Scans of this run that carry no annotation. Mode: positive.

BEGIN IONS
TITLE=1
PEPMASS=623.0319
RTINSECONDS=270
287.9324 4
289.9292 6
291.9253 4
331.9437 9
333.9388 4
351.9502 6
353.9479 3
393.9642 18
395.9576 4
413.9696 12
415.9660 12
455.9826 15
457.9787 5
475.9892 18
477.9846 30
478.9832 5
540.0042 81
541.0076 10
558.0156 27
623.0325 100
END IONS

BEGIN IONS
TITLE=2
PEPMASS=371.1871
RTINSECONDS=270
81.0356 6
95.0529 9
97.0372 6
114.0630 5
149.0696 7
161.1129 6
167.0604 6
221.0978 21
230.1809 5
247.9152 5
251.1116 5
293.2406 7
310.2764 14
317.1568 8
331.1734 6
335.2085 100
336.2138 9
355.1711 5
356.2049 24
357.2097 7
358.3035 10
369.2519 27
END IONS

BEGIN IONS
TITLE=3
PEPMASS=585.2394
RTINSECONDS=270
101.0281 7
175.0269 8
189.0415 15
217.0406 10
273.1454 6
300.1592 4
336.1449 11
337.1524 14
365.1485 10
391.1661 24
392.1637 18
393.1640 5
553.2128 100
554.2156 33
555.2201 5
582.4253 8
583.4294 5
585.2384 52
END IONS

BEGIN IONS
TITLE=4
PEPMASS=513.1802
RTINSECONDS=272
333.1218 100
334.1245 17
351.1330 41
352.1365 8
405.1569 7
423.1653 5
465.1606 9
END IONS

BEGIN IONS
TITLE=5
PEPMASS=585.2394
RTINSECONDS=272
101.0286 68
175.0264 13
189.0423 23
217.0390 10
273.1466 11
300.1636 7
336.1457 12
337.1537 14
357.1433 9
365.1480 10
366.1474 6
391.1654 19
392.1647 31
393.1685 6
541.2903 11
553.2129 100
554.2151 27
555.2266 7
582.3550 7
582.4238 8
583.3258 10
585.2382 52
END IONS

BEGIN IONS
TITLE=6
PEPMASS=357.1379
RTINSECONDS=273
69.0346 4
73.0121 4
81.0367 4
91.0210 10
95.0527 4
119.0588 4
121.0708 5
123.0498 5
123.0913 4
131.0577 6
133.0773 4
135.0842 4
149.1062 5
175.0544 4
268.9756 4
281.0336 3
299.0473 14
309.1648 4
314.1758 5
331.1853 5
355.1821 4
357.1367 100
END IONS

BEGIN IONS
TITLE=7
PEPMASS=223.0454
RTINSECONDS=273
73.0103 5
132.9852 4
150.9983 6
169.0104 8
190.9796 81
191.9804 10
192.9775 7
196.9548 5
207.0124 83
208.0143 10
208.9925 100
209.9924 13
210.9923 8
214.9663 5
END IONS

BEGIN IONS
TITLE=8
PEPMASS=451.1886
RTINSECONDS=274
115.0454 13
221.0348 10
351.1198 22
365.0773 9
369.1323 27
383.0894 6
387.1407 24
391.2735 6
403.1122 6
403.2626 6
405.1547 98
406.1602 24
421.1274 36
422.1335 7
423.1665 100
424.1710 21
426.1352 13
444.1462 20
446.1853 13
447.1884 7
449.2433 14
449.2829 14
END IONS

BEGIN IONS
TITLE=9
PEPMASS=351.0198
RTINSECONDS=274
91.0214 38
95.0539 11
107.0531 8
109.0329 7
123.0367 29
145.0746 8
154.0053 13
155.0356 13
158.9868 9
172.0174 8
186.9878 100
187.9892 11
222.9583 11
240.9684 25
258.9822 17
276.9901 48
278.9944 12
295.0047 24
313.1706 11
331.1828 16
348.2881 7
349.2633 13
END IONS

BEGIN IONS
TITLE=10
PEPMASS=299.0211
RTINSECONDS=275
72.0077 44
100.0437 100
265.0033 4
266.9844 9
281.0361 4
283.0168 10
END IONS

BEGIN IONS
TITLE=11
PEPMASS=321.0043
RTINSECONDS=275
72.0079 40
100.0438 100
321.0040 88
END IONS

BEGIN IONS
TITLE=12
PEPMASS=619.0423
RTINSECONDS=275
321.0043 100
322.0071 16
323.0007 12
540.0031 6
END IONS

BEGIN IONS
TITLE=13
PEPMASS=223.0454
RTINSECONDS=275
73.0107 13
150.9984 6
169.0121 13
190.9797 92
191.9809 10
192.9785 5
196.9527 7
207.0128 74
208.0129 10
208.9921 100
209.9954 6
210.9902 10
END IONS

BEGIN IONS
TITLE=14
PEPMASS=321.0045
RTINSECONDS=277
72.0076 48
73.0116 4
93.0392 4
100.0438 100
101.0456 8
107.0549 4
109.0333 8
321.0045 77
END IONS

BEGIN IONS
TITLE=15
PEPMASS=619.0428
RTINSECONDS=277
289.9279 5
321.0048 100
322.0079 15
323.0012 13
331.9423 8
351.9498 6
393.9644 17
413.9730 10
415.9664 9
455.9833 13
457.9811 4
475.9886 16
477.9842 28
540.0034 76
541.0081 8
558.0163 24
END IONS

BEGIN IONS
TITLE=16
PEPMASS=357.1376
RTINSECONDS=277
81.0375 8
83.0528 4
91.0222 11
92.0258 11
100.0447 5
105.0355 6
111.0009 4
123.0516 4
123.0842 4
142.9124 4
147.0881 5
158.9738 9
161.0727 4
177.0678 5
258.0998 4
291.1415 4
295.1474 5
309.1640 14
313.1684 5
327.1715 11
328.1844 4
357.1378 100
END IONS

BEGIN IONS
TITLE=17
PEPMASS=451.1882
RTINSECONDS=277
131.0563 7
144.0377 8
351.1221 32
367.0886 7
369.1313 22
383.0869 12
387.1444 31
391.2336 7
403.2617 7
404.2571 10
405.1562 100
406.1627 20
417.2577 7
421.1296 33
422.1349 8
423.1655 68
424.1699 8
426.1372 9
446.1838 12
448.2623 7
448.3132 7
449.2837 77
END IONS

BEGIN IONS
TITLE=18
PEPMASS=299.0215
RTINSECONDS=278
72.0076 4
100.0441 17
133.0373 4
167.0096 5
256.0578 100
257.0615 15
265.0068 4
266.9855 7
283.0172 6
284.0543 85
285.0561 10
END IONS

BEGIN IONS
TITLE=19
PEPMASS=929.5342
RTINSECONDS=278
96.9963 44
101.0286 4
116.9894 8
129.0255 7
131.0070 7
139.0128 4
155.0797 5
157.0250 100
158.0293 9
161.0559 6
183.1145 8
185.0231 62
186.0265 7
199.0396 16
223.1499 10
249.0815 55
249.1677 7
250.0841 6
357.1381 6
429.2962 6
927.5186 4
END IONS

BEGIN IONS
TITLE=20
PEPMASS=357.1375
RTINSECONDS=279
83.0509 7
84.0081 5
91.0222 10
95.0529 6
107.0540 5
131.0587 4
133.0734 11
135.0911 10
137.0312 6
191.0931 4
243.0824 5
262.9671 4
279.1772 5
281.1614 6
291.1530 7
309.1629 19
310.1661 5
315.1045 6
327.1724 10
355.1761 11
355.2141 5
357.1377 100
END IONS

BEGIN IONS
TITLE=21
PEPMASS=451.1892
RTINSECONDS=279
177.0666 22
207.0815 11
239.1207 13
295.1961 16
296.1942 11
347.1903 12
348.1938 8
351.1180 18
367.0944 8
369.1317 17
383.0892 11
387.1449 24
403.2547 25
404.2596 17
405.1540 74
417.2549 20
421.1283 16
422.1301 9
423.1656 37
424.1732 10
449.2354 9
449.2819 100
END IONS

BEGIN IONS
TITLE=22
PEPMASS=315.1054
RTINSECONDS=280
91.0208 5
93.0370 3
95.0544 3
100.0442 5
105.0381 4
133.0735 3
135.0880 3
137.0536 3
143.0593 3
156.1136 21
158.9535 8
159.0590 3
170.9868 3
207.0129 11
210.0740 4
223.0445 6
225.0254 33
226.0265 4
227.0196 3
243.0544 5
299.0516 4
315.1049 100
END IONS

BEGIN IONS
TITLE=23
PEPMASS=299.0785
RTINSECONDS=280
100.0444 5
215.1368 5
256.0577 43
257.0601 7
266.9853 3
283.0191 3
284.0551 35
285.0563 5
297.2217 60
299.0787 100
END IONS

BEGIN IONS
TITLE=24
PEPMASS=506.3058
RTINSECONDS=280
197.0585 11
294.1181 100
295.1223 15
506.3058 20
END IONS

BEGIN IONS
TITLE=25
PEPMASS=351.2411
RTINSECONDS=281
93.0397 3
107.0180 2
109.0735 2
119.0559 2
123.0525 2
135.0918 3
137.0684 3
145.0730 2
147.0508 3
175.0893 3
240.9705 4
276.9929 3
277.9993 2
293.1688 4
295.0007 3
303.2614 2
309.1620 3
331.2497 3
349.1704 4
349.2195 3
349.2621 6
351.2408 100
END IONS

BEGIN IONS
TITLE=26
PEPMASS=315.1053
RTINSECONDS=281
91.0202 7
93.0367 6
100.0420 6
105.0391 9
106.0559 6
107.0543 5
133.0731 5
145.0740 4
156.1136 19
158.9546 8
169.9674 5
171.0934 4
185.0055 5
207.0135 14
223.0450 9
225.0246 34
226.0243 8
227.0025 5
243.0587 4
265.0056 4
299.0541 3
315.1054 100
END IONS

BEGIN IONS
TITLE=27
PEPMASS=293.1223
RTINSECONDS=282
81.0357 9
83.0510 10
95.0169 6
95.0518 8
109.0686 4
115.0364 23
121.0703 5
123.0894 5
133.0508 13
133.0732 9
147.0536 5
156.1154 7
165.1060 5
167.9709 7
197.1293 12
215.1379 100
223.1125 6
249.1696 7
254.2710 4
266.9793 5
291.1721 4
END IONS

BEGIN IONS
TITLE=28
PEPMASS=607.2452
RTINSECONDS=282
151.0497 6
163.0509 8
177.0667 9
207.0804 12
295.1325 31
296.1385 11
297.2207 7
305.1591 6
307.1742 8
315.1058 100
316.2127 13
319.2061 19
322.1465 12
327.2465 9
357.1407 9
421.2183 7
437.2098 8
526.4450 7
604.3006 7
604.3751 29
604.4130 27
605.3868 42
END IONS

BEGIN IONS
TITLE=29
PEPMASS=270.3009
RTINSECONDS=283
95.0530 1
156.1500 4
158.1664 21
159.1682 2
186.2012 8
270.3013 100
END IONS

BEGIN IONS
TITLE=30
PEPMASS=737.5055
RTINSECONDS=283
121.0748 1
123.0518 1
183.1152 1
223.1487 1
333.1971 1
359.1991 1
360.2049 1
412.2328 1
413.2328 1
604.3909 1
621.3942 1
734.3146 1
734.4277 2
735.4301 2
737.5064 100
END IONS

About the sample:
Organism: Cyanobacteria
Instrument: maXis
Method: C18 reversed phase, ESI, maXis Q-TOF
Project: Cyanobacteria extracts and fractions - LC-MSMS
